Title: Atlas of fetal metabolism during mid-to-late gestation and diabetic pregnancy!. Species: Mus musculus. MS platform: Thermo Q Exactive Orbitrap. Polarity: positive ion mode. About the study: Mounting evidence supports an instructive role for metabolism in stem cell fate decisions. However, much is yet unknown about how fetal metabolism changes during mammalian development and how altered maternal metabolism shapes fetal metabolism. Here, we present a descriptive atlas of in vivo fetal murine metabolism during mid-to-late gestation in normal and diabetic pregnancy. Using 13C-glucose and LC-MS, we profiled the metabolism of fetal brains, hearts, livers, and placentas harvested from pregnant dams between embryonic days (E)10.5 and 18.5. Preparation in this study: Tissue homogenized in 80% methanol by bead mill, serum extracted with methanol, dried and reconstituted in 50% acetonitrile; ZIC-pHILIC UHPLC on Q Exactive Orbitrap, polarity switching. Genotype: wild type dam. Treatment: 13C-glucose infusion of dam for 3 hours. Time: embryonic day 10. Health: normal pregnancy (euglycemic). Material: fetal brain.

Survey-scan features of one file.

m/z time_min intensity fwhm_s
409.2429 25.39 5.5e3 93
89.0712 25.39 4.9e3 193
215.1381 25.39 4.8e3 154
241.1787 25.39 4.4e3 100
130.0496 25.39 4.4e3 109
171.0528 25.45 7.0e3 147
209.1527 25.45 5.7e3 244
211.1432 25.45 5.0e3 226
242.2829 25.45 4.8e3 80
247.2256 25.45 4.7e3 100
241.1438 25.45 4.6e3 110
251.1267 25.45 4.5e3 25
346.0303 25.45 4.2e3 21
241.2154 25.45 4.1e3 60
212.0743 25.50 1.0e4 59
212.1153 25.50 7.4e3 46
383.2023 25.50 5.7e3 108
304.2985 25.62 1.4e4 56
184.0963 25.62 4.3e3 28
341.2165 25.68 5.8e3 112
195.1371 25.68 4.5e3 110
536.1631 25.68 4.5e3 28
101.0598 25.68 4.3e3 49
268.1531 25.68 4.1e3 59
119.0854 25.68 4.0e3 35
187.1434 25.74 4.6e3 108
157.1331 25.74 4.0e3 21
212.1746 25.85 2.7e4 14
294.1321 25.85 5.0e3 69
170.0808 25.85 4.2e3 45
202.2158 25.91 2.2e4 45
171.1061 25.91 5.6e3 94
228.2676 25.97 9.4e3 84
212.0522 25.97 9.1e3 112
111.0804 25.97 4.7e3 105
247.2257 26.03 4.6e3 49
140.0701 26.03 4.6e3 185
194.1534 26.09 7.7e3 49
81.0174 26.09 5.0e3 59
177.1480 26.09 4.2e3 31
212.0134 26.14 2.5e4 63
135.1164 26.14 5.5e3 55
490.9780 26.14 5.3e3 35
148.0962 26.14 4.6e3 24
181.1328 26.14 4.5e3 49
370.1844 26.20 5.4e3 205
229.1259 26.20 5.0e3 97
155.0809 26.20 4.7e3 140
199.1321 26.20 4.3e3 55
241.1788 26.20 4.0e3 31
187.2242 26.26 5.6e3 98
212.1310 26.37 1.9e4 28
251.1265 26.43 4.3e3 24
214.2520 26.49 5.8e3 94
257.0984 26.49 4.2e3 24
155.0697 26.49 4.1e3 49
212.1769 26.60 3.6e4 59
214.2159 26.60 6.6e3 42
170.0807 26.60 4.8e3 66
269.2099 26.60 4.4e3 52
234.0886 26.66 6.6e3 52
174.1847 26.66 5.5e3 35
136.1117 26.66 4.7e3 123
241.2155 26.66 4.4e3 38
139.0861 26.66 4.2e3 42
186.2211 26.72 4.0e4 201
200.2365 26.72 1.1e4 66
213.1949 26.72 5.6e3 42
224.0905 26.72 4.9e3 90
424.1843 26.72 4.4e3 52
145.9850 26.72 3.9e3 28
158.1898 26.78 3.9e4 77
254.1488 26.78 4.7e3 35
215.1015 26.78 4.7e3 45
240.1220 26.78 4.2e3 24
241.1787 26.78 3.8e3 35
223.1681 26.84 5.2e3 98
112.0505 26.84 5.1e3 70
447.3449 26.84 4.9e3 254
268.1531 26.84 4.5e3 35
147.1123 26.89 5.1e3 143
452.3929 26.89 4.5e3 35
127.0751 26.89 4.3e3 35
152.0701 26.89 3.8e3 21
215.1381 27.02 4.8e3 76
199.0960 27.02 4.0e3 39
246.1691 27.02 3.8e3 14
136.1045 27.19 5.0e3 35
238.1988 27.19 4.1e3 17
204.0858 27.24 4.2e3 35
137.0245 27.24 4.0e3 31
224.1277 27.30 4.7e3 14
319.1650 27.30 4.5e3 87
205.1428 27.42 4.5e3 25
268.1530 27.48 4.6e3 17
104.0987 27.48 4.5e3 21
212.0591 27.54 3.3e4 35
225.1841 27.54 4.3e3 21
212.0806 27.65 1.3e4 77
224.0906 27.65 4.5e3 17
